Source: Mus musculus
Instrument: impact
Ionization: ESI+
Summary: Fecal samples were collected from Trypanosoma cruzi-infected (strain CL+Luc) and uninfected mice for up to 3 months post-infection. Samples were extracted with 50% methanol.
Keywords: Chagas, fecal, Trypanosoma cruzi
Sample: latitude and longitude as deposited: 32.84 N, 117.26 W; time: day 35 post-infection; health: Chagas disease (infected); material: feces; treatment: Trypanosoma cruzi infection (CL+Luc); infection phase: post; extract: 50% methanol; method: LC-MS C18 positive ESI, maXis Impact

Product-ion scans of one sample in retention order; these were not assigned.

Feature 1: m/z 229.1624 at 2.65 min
[116.0755, 100%] [86.1022, 65%] [70.0715, 39%] [72.0871, 29%] [130.0923, 7%] [84.0869, 6%] [149.0643, 6%] [175.1236, 4%]

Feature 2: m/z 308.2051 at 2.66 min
[137.1122, 100%] [264.2104, 70%] [221.1684, 41%] [266.1894, 37%] [262.1959, 20%] [220.1844, 14%] [86.1028, 9%] [265.2120, 8%] [138.1150, 8%] [222.2006, 7%] [100.0809, 6%] [84.0869, 6%] [267.1929, 6%] [150.1201, 5%] [222.1704, 5%] [246.2023, 5%] [205.1736, 4%] [290.1916, 4%]

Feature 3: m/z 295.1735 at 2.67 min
[86.1022, 100%] [136.0808, 57%] [137.0636, 42%] [84.0865, 33%] [130.0909, 27%] [147.1172, 26%] [129.1066, 24%] [107.0547, 18%] [120.0850, 17%] [110.0751, 13%] [165.0563, 12%] [236.1313, 12%] [187.1115, 11%] [119.0537, 11%] [70.0720, 10%] [72.0874, 10%] [137.0851, 9%] [293.1516, 8%]

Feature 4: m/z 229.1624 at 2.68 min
[116.0755, 100%] [86.1023, 51%] [72.0872, 33%] [70.0716, 33%] [149.0654, 6%] [84.0866, 5%]

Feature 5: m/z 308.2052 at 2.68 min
[137.1120, 100%] [264.2105, 76%] [221.1684, 41%] [266.1899, 36%] [262.1948, 17%] [220.1848, 13%] [265.2132, 11%] [138.1148, 9%] [222.1991, 7%] [222.1713, 7%] [267.1927, 6%] [205.1755, 6%] [84.0866, 6%] [100.0806, 4%] [150.1205, 4%]

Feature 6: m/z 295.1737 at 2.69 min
[86.1021, 100%] [136.0804, 44%] [137.0647, 23%] [165.0598, 20%] [129.1077, 19%] [84.0855, 18%] [130.0913, 18%] [120.0865, 17%] [147.1178, 16%] [182.0854, 13%] [147.0495, 9%] [123.0495, 9%] [187.1113, 9%] [72.0878, 9%] [206.1234, 9%] [236.1303, 8%] [293.1516, 8%] [110.0742, 7%]

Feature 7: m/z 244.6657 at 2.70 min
[182.0675, 100%] [230.1082, 39%] [215.0825, 38%] [217.0985, 36%] [151.0491, 30%] [84.0865, 24%] [130.0911, 19%] [202.0760, 19%] [228.0708, 17%] [152.0571, 17%] [210.0636, 17%] [86.1015, 15%] [156.0864, 15%] [164.0585, 14%] [147.1168, 11%] [84.0503, 9%] [214.0746, 8%] [215.1424, 8%]

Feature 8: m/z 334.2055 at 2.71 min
[130.0908, 100%] [175.1122, 34%] [102.0605, 29%] [132.1069, 29%] [86.1020, 28%] [173.0970, 27%] [233.1528, 18%] [157.1019, 17%] [136.0803, 16%] [84.0503, 14%] [74.0663, 13%] [197.1326, 12%] [155.0861, 11%] [131.0939, 10%] [243.1385, 10%] [187.1479, 10%] [147.1167, 10%] [129.1057, 9%]

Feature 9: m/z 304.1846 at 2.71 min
[137.1121, 100%] [264.2105, 61%] [125.0648, 57%] [100.0813, 47%] [221.1699, 45%] [266.1884, 39%] [85.0341, 30%] [86.1019, 27%] [262.1991, 19%] [146.0866, 18%] [220.1853, 17%] [144.1074, 16%] [115.0811, 16%] [227.0957, 15%] [129.1074, 15%] [130.0917, 15%] [97.0699, 14%] [136.0822, 14%]

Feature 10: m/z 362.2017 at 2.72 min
[203.1066, 100%] [140.0760, 55%] [243.1380, 32%] [197.1322, 30%] [132.1071, 29%] [102.0596, 25%] [86.1021, 25%] [185.0966, 24%] [168.0709, 19%] [84.0861, 17%] [110.0761, 16%] [159.0837, 15%] [84.0505, 15%] [158.0847, 14%] [141.0735, 12%] [101.0763, 12%] [130.0919, 11%] [231.1030, 11%]

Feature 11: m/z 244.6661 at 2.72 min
[230.1066, 100%] [215.0847, 71%] [182.0672, 71%] [217.0999, 62%] [202.0755, 42%] [156.0860, 36%] [84.0866, 34%] [214.0743, 32%] [151.0502, 27%] [218.1080, 23%] [228.0741, 20%] [86.1021, 18%] [216.0910, 17%] [84.0506, 13%] [130.0907, 13%] [189.1032, 12%] [129.0734, 12%] [130.0712, 11%]

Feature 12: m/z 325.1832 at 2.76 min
[86.1017, 100%] [132.1067, 54%] [137.0644, 52%] [123.0976, 46%] [282.1840, 43%] [134.0654, 41%] [110.0758, 35%] [221.0957, 32%] [143.1229, 26%] [130.0909, 25%] [213.1265, 25%] [136.0811, 25%] [179.0856, 24%] [144.0860, 22%] [129.1077, 20%] [124.0450, 20%] [201.1273, 19%] [177.1059, 18%]

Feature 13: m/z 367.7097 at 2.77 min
[110.0767, 100%] [136.0805, 56%] [223.1600, 40%] [162.0593, 34%] [209.1423, 30%] [86.1026, 28%] [120.0849, 25%] [178.1373, 23%] [129.1090, 20%] [84.0857, 20%] [142.0541, 17%] [70.0724, 15%] [147.1174, 15%] [366.2076, 14%] [72.0864, 13%] [195.0825, 12%] [175.1238, 12%] [130.0901, 12%]

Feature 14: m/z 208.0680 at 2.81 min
[162.0594, 100%] [144.0493, 26%] [134.0647, 17%] [116.0544, 13%] [163.0627, 7%] [148.0441, 7%]

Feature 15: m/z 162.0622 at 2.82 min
[116.0544, 100%] [144.0492, 67%] [162.0591, 54%] [134.0646, 42%] [89.0443, 37%] [107.0535, 12%] [117.0599, 11%] [133.0570, 9%] [106.0709, 8%] [145.0532, 7%] [105.0485, 6%] [91.0589, 5%] [90.0459, 5%] [79.0614, 4%]

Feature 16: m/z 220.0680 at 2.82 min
[133.0569, 100%] [161.0518, 86%] [178.0541, 35%] [105.0606, 26%] [160.0442, 22%] [104.0542, 18%] [162.0592, 16%] [107.0408, 13%] [135.0360, 12%] [146.0298, 12%] [145.0895, 11%] [130.0696, 10%] [120.0870, 9%] [150.0575, 8%] [84.0874, 8%] [144.0840, 8%] [134.0605, 7%] [103.0583, 7%]

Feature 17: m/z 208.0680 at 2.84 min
[162.0595, 100%] [144.0492, 26%] [134.0648, 17%] [116.0544, 13%] [148.0440, 8%] [163.0628, 6%]

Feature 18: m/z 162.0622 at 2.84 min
[116.0543, 100%] [144.0497, 63%] [162.0596, 46%] [89.0441, 39%] [134.0647, 37%] [107.0546, 13%] [117.0602, 9%] [133.0569, 7%] [145.0534, 6%] [106.0704, 6%] [105.0501, 5%]

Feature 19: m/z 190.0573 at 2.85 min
[162.0597, 100%] [144.0494, 60%] [116.0546, 54%] [134.0648, 40%] [148.0445, 17%] [89.0440, 9%] [92.0548, 8%] [163.0626, 7%] [107.0547, 6%] [117.0603, 5%] [106.0705, 4%]

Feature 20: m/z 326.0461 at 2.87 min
[233.0406, 100%] [279.9998, 98%] [246.0487, 71%] [261.0352, 69%] [308.0307, 57%] [295.0228, 44%] [260.0274, 35%] [326.0414, 35%] [264.0043, 27%] [265.0122, 20%] [232.0334, 18%] [279.0285, 18%] [162.0598, 16%] [234.0433, 14%] [262.0406, 14%] [281.0024, 12%] [252.0045, 12%] [280.0339, 10%]

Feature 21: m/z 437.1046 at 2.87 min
[230.0467, 100%] [162.0599, 30%] [282.0324, 15%] [231.0502, 13%] [264.0222, 7%] [208.0642, 7%] [190.0540, 5%]

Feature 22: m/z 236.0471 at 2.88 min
[162.0600, 100%] [161.0517, 38%] [133.0563, 28%] [144.0492, 26%] [178.0549, 23%] [116.0546, 16%] [176.0769, 15%] [134.0631, 15%] [192.0395, 12%] [86.1030, 11%] [105.0634, 10%] [168.0549, 10%] [163.0617, 10%] [220.0318, 10%] [210.0490, 10%] [208.0101, 9%] [226.0205, 9%] [148.0445, 9%]

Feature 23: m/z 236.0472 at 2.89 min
[162.0602, 100%] [161.0519, 28%] [144.0507, 18%] [110.0770, 15%] [133.0582, 14%] [210.0480, 13%] [116.0555, 13%] [202.0245, 12%] [107.0539, 11%] [228.0594, 9%] [134.0643, 9%] [220.0299, 8%] [168.0573, 8%] [174.0281, 7%] [146.0632, 7%] [84.0889, 7%] [178.0546, 7%] [208.0085, 7%]

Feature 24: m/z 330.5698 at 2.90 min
[162.0600, 100%] [282.0320, 38%] [264.0234, 18%] [256.0536, 13%] [238.0429, 13%] [220.0327, 12%] [163.0634, 9%] [229.1599, 8%] [254.0376, 8%] [202.0223, 8%] [210.0479, 8%] [300.0433, 7%] [246.0123, 6%] [228.0587, 5%] [190.0559, 5%] [208.0665, 5%] [192.0386, 5%] [134.0647, 4%]

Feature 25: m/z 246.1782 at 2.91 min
[162.0602, 100%] [85.0341, 29%] [86.1026, 29%] [238.0443, 19%] [210.0488, 16%] [220.0327, 14%] [202.0235, 13%] [144.0483, 13%] [228.0598, 13%] [163.0637, 12%] [192.0369, 11%] [236.0271, 9%] [134.0644, 7%] [116.0546, 6%] [174.0283, 5%] [84.0879, 5%] [144.1054, 4%] [130.0709, 4%]

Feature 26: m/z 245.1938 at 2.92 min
[86.1019, 100%] [162.0596, 63%] [85.0337, 34%] [210.0475, 15%] [84.0862, 14%] [220.0325, 12%] [238.0416, 10%] [134.0635, 9%] [120.0854, 8%] [130.0701, 8%] [130.0935, 8%] [236.0240, 7%] [69.0760, 7%] [230.0845, 7%] [102.0959, 7%] [144.0500, 6%] [228.0588, 6%] [87.1073, 6%]

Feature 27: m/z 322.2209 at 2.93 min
[322.2163, 100%] [278.2257, 47%] [151.1278, 43%] [280.2053, 22%] [235.1846, 22%] [276.2105, 14%] [234.2007, 9%] [279.2287, 7%] [236.2154, 5%] [86.1027, 4%] [152.1315, 4%] [219.1894, 4%] [281.2079, 4%] [206.1222, 4%] [320.2045, 4%] [84.0867, 3%] [144.0866, 3%] [136.0817, 3%]

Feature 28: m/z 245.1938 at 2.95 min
[86.1021, 100%] [162.0586, 25%] [85.0347, 19%] [155.1226, 17%] [84.0861, 16%] [120.0848, 11%] [110.0774, 10%] [175.1236, 7%] [132.1057, 7%] [103.0610, 6%] [238.0453, 6%] [147.1172, 6%] [130.0708, 5%] [209.0994, 5%] [102.0957, 5%] [228.0599, 5%] [123.1247, 5%] [210.0473, 5%]

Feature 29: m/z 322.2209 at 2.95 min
[151.1276, 100%] [278.2267, 92%] [235.1842, 49%] [280.2061, 48%] [276.2096, 26%] [234.1992, 15%] [279.2286, 13%] [278.1380, 12%] [152.1313, 9%] [281.2095, 9%] [84.0867, 8%] [236.1885, 8%] [236.2145, 8%] [280.1747, 7%] [110.0762, 7%] [86.1029, 6%] [304.2065, 6%] [219.1905, 6%]

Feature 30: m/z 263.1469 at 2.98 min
[120.0856, 100%] [116.0755, 23%] [177.0613, 12%] [103.0594, 10%] [145.0325, 10%] [72.0871, 9%] [221.0592, 8%] [247.0742, 8%] [121.0883, 6%] [203.0501, 5%]

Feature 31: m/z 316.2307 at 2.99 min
[277.1330, 100%] [259.1223, 39%] [302.1270, 35%] [231.0801, 32%] [284.1173, 14%] [110.0762, 12%] [86.1025, 11%] [233.1416, 9%] [72.0875, 9%] [171.1532, 8%] [173.1328, 7%] [150.0601, 7%] [132.0492, 6%] [116.0755, 6%] [140.0861, 6%] [130.0909, 6%] [84.0868, 6%] [257.1067, 6%]

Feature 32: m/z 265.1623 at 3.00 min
[120.0856, 100%] [116.0757, 22%] [72.0867, 11%] [103.0596, 10%] [121.0892, 9%] [221.0589, 6%] [166.0912, 5%] [70.0720, 5%] [177.0641, 4%]

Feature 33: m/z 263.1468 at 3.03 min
[120.0857, 100%] [116.0752, 21%] [103.0592, 12%] [70.0718, 7%] [121.0903, 6%] [72.0874, 6%] [110.0765, 5%]

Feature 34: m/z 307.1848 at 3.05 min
[70.0713, 100%] [112.0923, 95%] [170.1007, 76%] [128.0752, 59%] [137.0652, 43%] [86.1025, 37%] [110.0770, 34%] [130.0690, 27%] [175.1237, 27%] [84.0871, 19%] [203.0389, 19%] [120.0856, 18%] [146.0645, 18%] [221.0488, 18%] [156.0853, 15%] [116.0766, 14%] [130.0907, 14%] [243.1159, 13%]

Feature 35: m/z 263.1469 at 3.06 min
[120.0857, 100%] [116.0757, 25%] [103.0586, 13%] [121.0889, 8%] [70.0719, 7%] [84.0859, 5%]

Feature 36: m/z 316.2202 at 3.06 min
[102.0963, 100%] [159.1173, 61%] [123.1212, 42%] [316.2155, 27%] [128.1125, 20%] [110.0754, 17%] [86.1020, 14%] [115.0437, 14%] [84.0865, 13%] [103.0994, 11%] [173.1302, 10%] [114.0967, 10%] [81.0754, 10%] [72.0865, 8%] [170.0644, 8%] [277.1305, 7%] [116.0759, 6%] [147.1163, 6%]

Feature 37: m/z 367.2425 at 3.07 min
[179.1219, 100%] [350.2093, 96%] [367.2370, 42%] [262.1952, 28%] [351.2133, 18%] [330.1230, 17%] [308.2006, 15%] [130.0913, 15%] [348.1326, 13%] [84.0866, 12%] [86.1023, 11%] [304.2036, 10%] [137.0744, 9%] [180.1239, 8%] [110.0760, 8%] [263.1913, 7%] [126.0961, 6%] [136.0801, 6%]

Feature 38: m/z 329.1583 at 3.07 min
[132.0490, 100%] [173.1325, 40%] [244.1114, 33%] [120.0852, 26%] [105.0619, 24%] [133.0522, 13%] [216.1170, 12%] [86.1019, 11%] [128.1117, 9%] [245.1144, 8%] [129.1069, 8%] [110.0766, 8%] [313.0963, 6%] [137.0525, 6%] [136.0801, 5%] [116.0764, 5%] [167.0743, 5%] [72.0868, 5%]

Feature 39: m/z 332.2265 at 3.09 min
[132.0496, 100%] [173.1332, 74%] [330.1223, 46%] [244.1118, 32%] [105.0627, 29%] [128.1120, 16%] [129.1074, 13%] [216.1176, 12%] [188.0741, 10%] [133.0547, 9%] [101.0768, 9%] [72.0875, 9%] [146.0645, 7%] [86.1010, 7%] [120.0853, 6%] [201.1271, 5%] [313.0986, 5%] [120.0486, 5%]

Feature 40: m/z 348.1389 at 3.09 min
[330.1226, 100%] [348.1339, 83%] [132.0490, 56%] [244.1109, 34%] [86.1012, 17%] [331.1229, 14%] [84.0864, 10%] [136.0803, 10%] [110.0751, 8%] [129.1079, 8%] [70.0710, 8%] [105.0622, 8%] [187.1138, 7%] [248.1439, 7%] [147.1179, 7%] [211.0931, 7%] [120.0857, 7%] [329.1167, 6%]

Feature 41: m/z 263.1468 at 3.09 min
[120.0857, 100%] [116.0751, 26%] [103.0595, 14%] [84.0870, 12%] [70.0727, 8%] [121.0894, 8%] [190.0558, 4%]

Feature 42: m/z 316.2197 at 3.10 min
[102.0965, 100%] [123.1213, 38%] [159.1172, 35%] [86.1028, 28%] [120.0845, 21%] [110.0761, 20%] [130.0898, 18%] [84.0859, 17%] [195.0945, 17%] [129.1066, 16%] [170.0651, 15%] [147.1174, 15%] [115.0459, 13%] [81.0746, 11%] [70.0733, 11%] [128.1132, 11%] [157.0905, 9%] [130.0695, 9%]

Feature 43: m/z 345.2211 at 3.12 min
[187.1118, 100%] [212.0960, 69%] [86.1019, 64%] [141.1069, 60%] [166.0907, 57%] [169.1017, 55%] [229.1214, 45%] [72.0867, 41%] [127.0908, 31%] [200.1420, 31%] [142.0909, 30%] [84.0861, 21%] [329.1172, 21%] [110.0764, 20%] [246.1470, 20%] [330.1232, 19%] [201.1256, 17%] [132.1057, 17%]

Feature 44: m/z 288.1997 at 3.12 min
[170.1007, 100%] [132.1065, 79%] [86.1023, 68%] [143.1230, 57%] [72.0873, 57%] [129.1075, 51%] [189.1280, 40%] [216.1063, 34%] [110.0757, 32%] [84.0862, 30%] [157.1018, 26%] [180.0860, 26%] [120.0864, 24%] [156.0847, 16%] [168.0839, 16%] [157.0804, 14%] [128.0736, 14%] [215.1031, 14%]

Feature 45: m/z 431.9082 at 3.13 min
[86.1021, 100%] [289.1424, 98%] [221.0953, 77%] [195.0802, 56%] [342.1704, 54%] [374.1943, 46%] [136.0807, 46%] [177.1070, 42%] [180.0687, 40%] [257.1170, 40%] [134.0651, 36%] [201.1274, 34%] [128.0755, 32%] [317.1379, 31%] [179.0858, 31%] [110.0758, 27%] [239.1065, 27%] [267.0999, 27%]

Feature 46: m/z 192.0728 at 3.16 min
[146.0647, 100%] [128.0541, 54%] [132.0495, 10%] [118.0701, 7%] [147.0674, 6%] [129.0542, 5%]

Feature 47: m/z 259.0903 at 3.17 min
[259.0865, 100%] [188.0863, 98%] [214.0653, 90%] [232.0755, 85%] [170.0759, 29%] [120.0854, 22%] [216.0793, 15%] [215.0646, 14%] [158.0752, 9%] [146.0636, 8%] [133.0792, 8%] [189.0878, 7%] [233.0779, 7%] [241.0756, 5%] [103.0596, 5%] [234.1274, 5%] [128.0542, 5%] [131.0648, 5%]

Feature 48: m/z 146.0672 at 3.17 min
[128.0540, 100%] [129.0515, 30%] [146.0646, 30%] [91.0605, 15%] [117.0622, 9%] [118.0706, 6%] [130.0526, 4%]

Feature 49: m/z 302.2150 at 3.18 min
[188.0739, 100%] [146.0644, 69%] [72.0869, 64%] [132.1076, 58%] [86.1022, 54%] [159.0970, 49%] [143.1240, 42%] [110.0769, 41%] [132.0863, 33%] [84.0864, 31%] [120.0848, 26%] [203.1433, 23%] [144.0855, 21%] [214.1011, 20%] [170.0636, 20%] [130.0899, 17%] [130.0551, 16%] [130.0715, 15%]

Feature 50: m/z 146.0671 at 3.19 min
[128.0543, 100%] [129.0516, 33%] [146.0647, 31%] [91.0601, 17%] [117.0620, 11%] [105.0495, 9%] [118.0695, 8%] [130.0481, 5%] [101.0443, 4%]

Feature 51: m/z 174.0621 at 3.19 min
[128.0543, 100%] [146.0646, 79%] [132.0492, 38%] [129.0518, 11%] [118.0701, 9%] [91.0592, 6%] [104.0543, 6%] [117.0632, 6%] [147.0694, 5%]

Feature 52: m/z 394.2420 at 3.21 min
[216.0912, 100%] [300.1116, 81%] [86.1021, 63%] [279.1382, 41%] [136.0796, 37%] [240.0902, 37%] [185.1691, 28%] [70.0715, 21%] [217.0948, 19%] [120.0857, 19%] [110.0748, 18%] [246.1003, 16%] [301.1167, 16%] [241.1445, 15%] [230.1073, 13%] [241.0926, 13%] [129.1077, 12%] [146.0638, 11%]

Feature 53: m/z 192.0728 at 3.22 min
[146.0649, 100%] [128.0545, 52%] [132.0494, 20%] [147.0682, 6%] [118.0699, 5%] [129.0551, 5%]

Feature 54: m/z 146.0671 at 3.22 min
[128.0542, 100%] [146.0651, 31%] [129.0515, 29%] [91.0598, 16%] [117.0619, 10%] [105.0500, 6%] [130.0481, 5%] [118.0695, 5%]

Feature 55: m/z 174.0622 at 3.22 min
[128.0544, 100%] [146.0652, 75%] [132.0495, 42%] [118.0698, 11%] [129.0515, 11%] [104.0541, 11%] [91.0605, 7%] [105.0489, 5%] [147.0680, 4%]

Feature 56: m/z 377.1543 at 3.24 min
[243.0914, 100%] [172.0916, 16%] [244.0940, 12%] [216.0812, 11%] [200.0847, 5%] [359.1380, 5%]

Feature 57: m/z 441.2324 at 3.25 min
[357.1836, 100%] [120.0855, 48%] [264.1262, 46%] [198.0954, 41%] [405.2046, 31%] [358.1879, 24%] [246.1157, 23%] [311.1793, 19%] [387.1947, 14%] [228.1060, 13%] [230.1224, 12%] [265.1297, 11%] [279.1736, 11%] [132.0857, 11%] [171.0843, 10%] [406.2071, 9%] [210.1157, 9%] [212.1318, 9%]

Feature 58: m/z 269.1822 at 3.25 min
[120.0860, 100%] [137.0650, 69%] [133.1062, 28%] [86.1026, 22%] [105.0757, 21%] [91.0606, 20%] [145.1053, 20%] [147.1208, 19%] [173.1369, 18%] [109.1044, 18%] [110.0764, 18%] [144.0872, 17%] [103.0598, 17%] [193.1281, 16%] [121.1054, 16%] [107.0908, 16%] [93.0753, 15%] [174.0240, 14%]

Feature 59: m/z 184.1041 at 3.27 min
[124.0804, 100%] [110.0648, 78%] [138.0963, 47%] [96.0861, 35%] [106.0696, 23%] [81.0642, 17%] [123.0724, 11%] [79.0611, 10%] [184.1008, 10%] [110.1026, 10%] [125.0859, 9%] [105.0505, 8%] [80.0552, 8%] [95.0804, 6%] [97.0575, 6%] [166.0912, 6%] [93.0759, 6%] [149.0654, 6%]

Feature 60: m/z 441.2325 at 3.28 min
[357.1840, 100%] [120.0857, 51%] [264.1270, 46%] [198.0961, 42%] [405.2054, 31%] [358.1876, 25%] [311.1777, 19%] [246.1152, 18%] [171.0833, 14%] [279.1735, 12%] [214.0517, 11%] [136.0801, 11%] [251.1315, 11%] [230.1221, 10%] [210.1161, 10%] [86.1024, 10%] [228.1034, 10%] [387.1901, 10%]

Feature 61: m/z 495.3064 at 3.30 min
[466.2724, 100%] [478.2720, 44%] [467.2757, 37%] [421.2157, 36%] [155.1227, 35%] [452.2560, 33%] [225.0948, 25%] [112.1174, 25%] [350.1774, 18%] [479.2749, 17%] [129.1437, 15%] [100.0808, 13%] [253.0897, 12%] [422.2178, 10%] [84.0868, 9%] [324.1629, 9%] [453.2607, 9%] [271.1004, 8%]

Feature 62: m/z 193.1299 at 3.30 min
[146.0649, 100%] [133.1058, 68%] [128.0545, 61%] [105.0753, 52%] [91.0595, 36%] [132.0495, 15%] [147.0678, 14%] [131.0902, 12%] [129.0563, 10%] [118.0714, 7%] [105.0512, 6%] [119.0909, 6%] [79.0599, 5%] [147.1220, 5%] [103.0600, 5%] [117.0741, 4%] [110.0763, 4%]

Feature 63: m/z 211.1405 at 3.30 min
[133.1061, 100%] [105.0744, 74%] [151.1164, 44%] [91.0598, 43%] [109.0698, 42%] [81.0755, 29%] [109.1072, 20%] [107.0913, 19%] [147.1212, 17%] [119.0909, 16%] [167.0739, 16%] [110.0744, 16%] [137.0666, 13%] [95.0543, 12%] [185.0733, 12%] [131.0907, 12%] [79.0609, 11%] [85.0707, 10%]

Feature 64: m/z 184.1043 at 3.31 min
[124.0808, 100%] [138.0960, 38%] [110.0647, 32%] [96.0857, 22%] [123.0727, 13%] [96.0486, 12%] [81.0621, 9%] [125.0875, 8%] [106.0712, 7%] [79.0616, 6%] [92.0542, 6%] [184.1008, 5%] [109.0561, 5%] [95.0886, 5%] [95.0790, 5%] [110.1010, 4%] [77.0451, 4%]

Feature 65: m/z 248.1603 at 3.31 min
[225.0947, 100%] [155.1225, 66%] [112.1170, 22%] [210.0709, 17%] [107.0546, 16%] [226.0982, 15%] [131.0542, 14%] [84.0867, 14%] [113.0763, 14%] [91.0595, 10%] [119.0546, 9%] [120.0619, 9%] [182.0761, 8%] [207.0846, 7%] [179.0893, 7%] [197.1012, 6%] [156.1252, 5%] [103.0590, 5%]

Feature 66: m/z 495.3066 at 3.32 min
[466.2723, 100%] [478.2721, 44%] [155.1226, 38%] [421.2147, 38%] [467.2753, 36%] [452.2570, 30%] [225.0949, 26%] [112.1172, 24%] [350.1778, 17%] [129.1436, 17%] [479.2754, 15%] [100.0809, 14%] [253.0901, 13%] [422.2185, 12%] [453.2607, 10%] [229.2062, 10%] [271.0999, 9%] [213.0946, 9%]

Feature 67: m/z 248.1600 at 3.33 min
[225.0951, 100%] [155.1227, 57%] [112.1173, 22%] [84.0863, 15%] [210.0703, 15%] [107.0545, 14%] [226.0979, 14%] [113.0760, 13%] [131.0548, 11%] [91.0599, 10%] [119.0543, 9%] [182.0764, 9%] [120.0612, 9%] [103.0594, 7%] [179.0892, 7%] [104.0661, 6%] [207.0849, 6%] [197.1000, 6%]

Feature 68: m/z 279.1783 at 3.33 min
[86.1023, 100%] [120.0854, 68%] [166.0906, 12%] [69.0759, 7%] [121.0877, 7%] [167.1093, 6%] [191.0731, 5%] [103.0593, 5%]

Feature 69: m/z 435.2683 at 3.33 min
[227.1073, 100%] [199.1121, 90%] [185.1692, 86%] [86.1020, 76%] [204.1387, 63%] [318.1809, 53%] [129.1068, 35%] [329.1848, 34%] [72.0874, 31%] [147.1186, 31%] [431.2647, 28%] [301.1542, 26%] [173.1320, 26%] [70.0719, 25%] [84.0865, 25%] [215.1425, 23%] [340.1888, 21%] [283.1442, 17%]

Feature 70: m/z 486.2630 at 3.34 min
[289.1427, 100%] [136.0802, 78%] [221.0975, 71%] [86.1016, 58%] [374.1939, 50%] [342.1689, 47%] [195.0816, 45%] [317.1365, 42%] [257.1168, 41%] [177.1066, 39%] [182.0857, 36%] [180.0720, 36%] [165.0581, 29%] [110.0765, 27%] [392.2056, 25%] [134.0662, 24%] [151.0915, 22%] [267.1015, 22%]

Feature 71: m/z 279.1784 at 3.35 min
[86.1021, 100%] [120.0855, 62%] [166.0906, 11%] [191.0751, 9%] [69.0756, 7%] [103.0606, 6%] [110.0756, 6%] [136.0815, 6%] [84.0857, 5%] [132.0879, 4%] [217.0993, 4%] [163.0810, 4%] [167.1120, 4%]

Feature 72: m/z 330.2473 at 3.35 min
[171.1538, 100%] [72.0873, 95%] [86.1027, 20%] [231.1744, 18%] [84.0868, 15%] [199.1487, 12%] [132.1075, 11%] [173.1322, 11%] [110.0769, 9%] [70.0716, 9%] [120.0862, 8%] [136.0809, 8%] [215.1425, 6%] [185.1694, 6%] [172.1586, 5%] [129.1077, 5%] [147.1180, 5%] [171.0939, 4%]

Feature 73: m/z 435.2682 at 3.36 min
[227.1071, 100%] [86.1022, 92%] [185.1690, 87%] [199.1109, 79%] [204.1372, 70%] [129.1076, 43%] [318.1804, 41%] [147.1168, 41%] [70.0713, 37%] [301.1540, 33%] [130.0924, 29%] [215.1440, 26%] [329.1867, 25%] [84.0871, 25%] [72.0874, 24%] [319.1655, 24%] [120.0862, 23%] [431.2621, 22%]

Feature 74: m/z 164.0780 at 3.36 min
[162.0599, 100%] [164.0753, 74%] [122.0652, 55%] [116.0545, 47%] [91.0593, 33%] [118.0693, 32%] [89.0443, 26%] [104.0552, 24%] [146.0651, 19%] [144.0495, 18%] [119.0541, 17%] [94.0710, 15%] [134.0648, 15%] [117.0599, 14%] [120.0503, 13%] [105.0528, 12%] [136.0786, 7%] [121.0508, 7%]
